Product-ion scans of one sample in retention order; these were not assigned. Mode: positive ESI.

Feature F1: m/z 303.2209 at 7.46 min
mz,intensity
249.0447,5
145.0868,20
99.0081,4
90.0279,5
89.0244,100
71.0147,22

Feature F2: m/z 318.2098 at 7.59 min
mz,intensity
318.2103,100
303.1139,3
296.6961,3
296.1957,16
277.0980,31
275.1959,3
257.1869,4
252.0848,4
251.0827,51
233.0720,33
227.1083,16
225.0642,12
208.0541,4
207.0581,39
205.0938,16
189.0461,7
183.0789,14
181.0409,18
163.0294,10
161.0650,13
151.0668,5
150.0642,42
149.0611,36
145.0183,7
139.0521,5
106.0370,14
105.0336,29

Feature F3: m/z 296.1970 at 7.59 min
mz,intensity
296.1964,100
277.0994,34
274.1859,8
252.0844,6
251.0810,47
233.0729,23
225.0654,8
215.0247,7
207.0562,46
205.0923,22
197.0164,6
189.0445,14
185.0335,4
183.0799,32
181.0415,18
179.0044,7
167.0260,4
163.0297,22
161.0668,40
148.0583,4
145.0170,8
139.0550,9
137.0163,8
135.0504,4
126.0436,6
119.0013,7
105.0353,3
100.9943,4

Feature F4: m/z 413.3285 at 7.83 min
mz,intensity
413.3280,100
411.3696,2
332.2254,2
331.2177,13
313.2078,6
295.1934,2

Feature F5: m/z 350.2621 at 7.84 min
mz,intensity
332.2227,16
331.2194,100
314.2114,7
313.2754,6
313.2079,41
296.2018,4
295.1987,11
241.0663,4
231.1457,11
224.0556,6
223.0502,62
185.0336,4
167.0246,41
150.0194,4
149.0132,46
131.0033,36
121.0347,25
112.9930,4
112.0297,78
105.0341,5
99.0202,9
95.0852,6
93.0211,11
84.0149,4
71.0867,4

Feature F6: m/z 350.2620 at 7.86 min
mz,intensity
332.2227,23
331.2188,100
314.2133,5
313.2087,46
296.2022,5
295.1926,8
231.1436,10
225.0530,5
223.0510,61
167.0230,37
149.0621,4
149.0127,71
131.0022,38
121.0350,18
112.0287,97
105.0355,5
99.0215,8
93.0201,21

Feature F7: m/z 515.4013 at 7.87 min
mz,intensity
513.3518,17
475.1083,6
429.3058,5
405.2531,7
388.2548,5
387.2444,22
351.2695,6
350.7640,29
350.2616,51
331.2162,34
314.2153,5
313.2755,5
313.2072,17
285.0278,7
283.0246,7
231.1461,77
223.0517,47
163.0779,5
149.0137,7
131.0017,9
121.0345,27
113.0308,6
112.0290,100
105.0342,12
85.1019,7

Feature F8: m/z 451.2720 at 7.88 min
mz,intensity
451.2722,100
395.2088,11
331.2224,5
239.1544,5
133.0867,11
105.0332,5
89.0615,8

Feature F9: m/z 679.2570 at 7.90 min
mz,intensity
677.4867,55
366.1431,23
365.1396,100
350.2608,4
338.1112,9
337.1080,52

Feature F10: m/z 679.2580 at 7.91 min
mz,intensity
677.4866,55
366.1440,20
365.1388,100
338.1122,11
337.1082,47

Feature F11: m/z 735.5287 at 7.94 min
mz,intensity
735.5299,100
733.9547,3
733.4594,6
733.3744,2
732.4541,4
699.5128,2
625.4821,5
421.2332,2
405.2163,2
388.2411,2
387.2443,4
369.2393,3
337.1025,3
331.2165,12
314.2105,2
313.2104,3
184.0754,9

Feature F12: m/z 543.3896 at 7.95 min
mz,intensity
541.3531,30
540.3614,15
505.3401,28
447.2897,17
410.2520,17
389.2568,33
337.1032,100
233.0770,18
177.1125,18
133.0860,51

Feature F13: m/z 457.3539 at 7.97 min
mz,intensity
457.3544,100
455.3351,17
331.2196,17
245.2272,3
149.0625,7

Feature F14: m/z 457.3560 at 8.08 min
mz,intensity
457.3544,100
455.3510,29
437.3390,6
422.3524,6
421.3490,13
355.1920,5
337.2059,5
175.1501,5
149.0601,5

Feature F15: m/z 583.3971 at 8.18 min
mz,intensity
583.3985,100
581.4019,3
580.3865,3
558.0125,3
432.2768,2
389.2562,3
337.1070,7
313.2357,3
267.1591,8
186.1260,3
125.0006,3
117.0905,3

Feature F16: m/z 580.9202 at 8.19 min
mz,intensity
579.3590,52
337.1064,50
319.0558,26
267.1616,100
262.9973,72
235.0040,28
169.0282,32
117.0901,31

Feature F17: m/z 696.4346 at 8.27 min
mz,intensity
696.4268,100
694.3961,6
693.4627,9
693.4041,7
663.8975,8
577.3983,6
455.1683,6
445.3178,6
411.1408,7
337.1069,11
169.0276,10
133.0877,6
124.9993,8

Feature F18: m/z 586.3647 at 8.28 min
mz,intensity
586.3636,100
584.3977,6
583.8973,15
583.3986,23
582.8929,14
543.2360,5
402.2932,5
401.2886,13
357.2664,9
337.1001,5
323.0870,6
169.0296,5
146.9817,8
125.0003,6
85.1030,7

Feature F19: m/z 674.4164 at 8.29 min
mz,intensity
674.4157,81
587.2469,5
577.3901,5
533.3735,5
489.3445,6
471.3366,4
455.1606,5
445.3155,9
367.1175,5
366.1444,8
365.1387,100
338.1122,7
337.1080,57
177.1122,6

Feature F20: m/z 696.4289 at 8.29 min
mz,intensity
696.4313,100
693.4608,5
693.3939,7
663.4008,4
577.3923,5
543.2271,4
489.3425,8
445.3162,7
411.1407,4
365.1376,4
337.1098,7
257.0840,6
151.0156,4
133.0882,9
124.9981,5
89.0604,6

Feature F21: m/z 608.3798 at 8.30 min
mz,intensity
608.3737,100
587.2460,6
543.2222,7
533.3618,5
489.3382,4
463.2569,4
455.1589,6
445.3163,8
419.2166,6
411.1416,6
401.2949,11
383.2874,4
367.1164,9
357.2663,9
339.2552,6
337.1049,8
323.0890,13
267.1586,9
169.0263,12
133.0863,6
125.0006,10

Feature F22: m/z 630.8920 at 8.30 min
mz,intensity
630.8915,100
559.3875,6
533.3716,6
507.2596,8
499.1949,10
489.3401,8
463.2500,6
455.1689,9
446.3193,7
445.3174,19
437.2392,6
419.2242,8
411.1357,12
401.2836,8
367.1134,10
357.2673,8
323.0869,11
169.0259,9
133.0869,8
125.0009,9
85.1009,7

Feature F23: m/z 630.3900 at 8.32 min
mz,intensity
630.3888,100
597.3551,3
587.2473,3
577.3989,3
543.2164,3
533.3818,4
507.2668,3
499.1978,4
489.3422,9
455.1675,3
446.3192,3
445.3182,10
411.1406,8
401.2907,4
383.2788,5
367.1149,8
337.1087,3
323.0898,6
169.0274,4
125.0014,6

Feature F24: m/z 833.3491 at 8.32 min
mz,intensity
833.3505,100
830.3865,2
829.5177,1
820.5515,1
819.5612,2
359.0671,1
358.0670,2
357.0718,8
356.0744,7
355.0700,4
337.1001,2
287.0088,2
285.0114,3
184.0723,9
169.0294,1
148.0518,1
147.0464,2
141.1646,1
133.0860,1
85.0987,1

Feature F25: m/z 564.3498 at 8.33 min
mz,intensity
564.3506,100
561.3790,11
543.2190,5
499.2013,5
411.1375,7
401.2849,12
367.1076,8
357.2639,12
337.1049,13
323.0935,14
313.2327,5
279.0686,6
169.0291,6
151.0171,6
133.0877,7
125.0012,13
89.0610,7

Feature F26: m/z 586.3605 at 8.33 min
mz,intensity
586.3633,100
583.9044,3
583.3980,12
583.3456,4
582.8975,5
559.3835,3
558.0167,4
543.2151,5
499.1936,4
463.2425,5
455.1612,3
446.3195,5
445.3142,6
401.2891,19
367.1151,5
357.2662,8
337.1106,5
324.0973,3
323.0870,8
295.2310,3
287.1492,3
169.0251,4
133.0873,4
125.0038,6
85.1017,3

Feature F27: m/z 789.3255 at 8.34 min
mz,intensity
789.3258,100
786.3777,1
775.5499,1
606.5576,1
605.5549,1
445.2375,2
358.0699,2
357.0692,10
356.0742,5
355.0710,4
337.1055,1
285.0134,1
195.0488,1
184.0738,10
147.0498,2
133.0865,1
124.9996,1
89.0598,1

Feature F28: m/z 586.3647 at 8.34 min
mz,intensity
586.3636,100
583.4161,3
583.3646,4
582.8889,5
577.4044,5
559.3779,5
515.3592,4
499.1957,4
489.3426,6
481.2666,5
463.2539,4
445.3106,7
411.1417,7
402.2959,4
401.2865,7
367.1148,7
357.2635,9
339.2522,4
337.1073,8
323.0856,10
169.0285,5
133.0862,5
124.9997,5
89.0592,5

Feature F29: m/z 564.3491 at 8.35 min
mz,intensity
564.3499,100
543.2209,7
533.3724,4
445.3128,8
411.1399,4
401.2902,13
367.1167,9
357.2623,17
339.2511,6
323.0887,12
279.0645,7
261.1140,4
227.0951,4
169.0293,5
133.0862,6
125.0000,10
89.0617,5
85.1023,9

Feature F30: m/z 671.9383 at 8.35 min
mz,intensity
670.4037,50
670.3615,36
669.3735,34
666.4548,26
665.4693,28
641.3730,39
638.3751,26
631.2774,30
621.4129,39
603.4210,33
587.2687,30
578.4055,29
577.3987,31
543.2139,31
533.3710,100
489.3401,55
455.1708,43
367.1118,35
365.1356,26
323.0902,60
283.2615,73
169.0259,57
133.0884,57
125.0012,90
89.0591,44

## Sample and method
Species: Homo sapiens
Acquired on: maXis
Preparation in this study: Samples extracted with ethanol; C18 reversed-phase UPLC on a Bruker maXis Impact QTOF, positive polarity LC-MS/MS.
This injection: material: feces; clinical group: healthy late preterm infant; method: C18 RP-UPLC maXis Impact positive mode
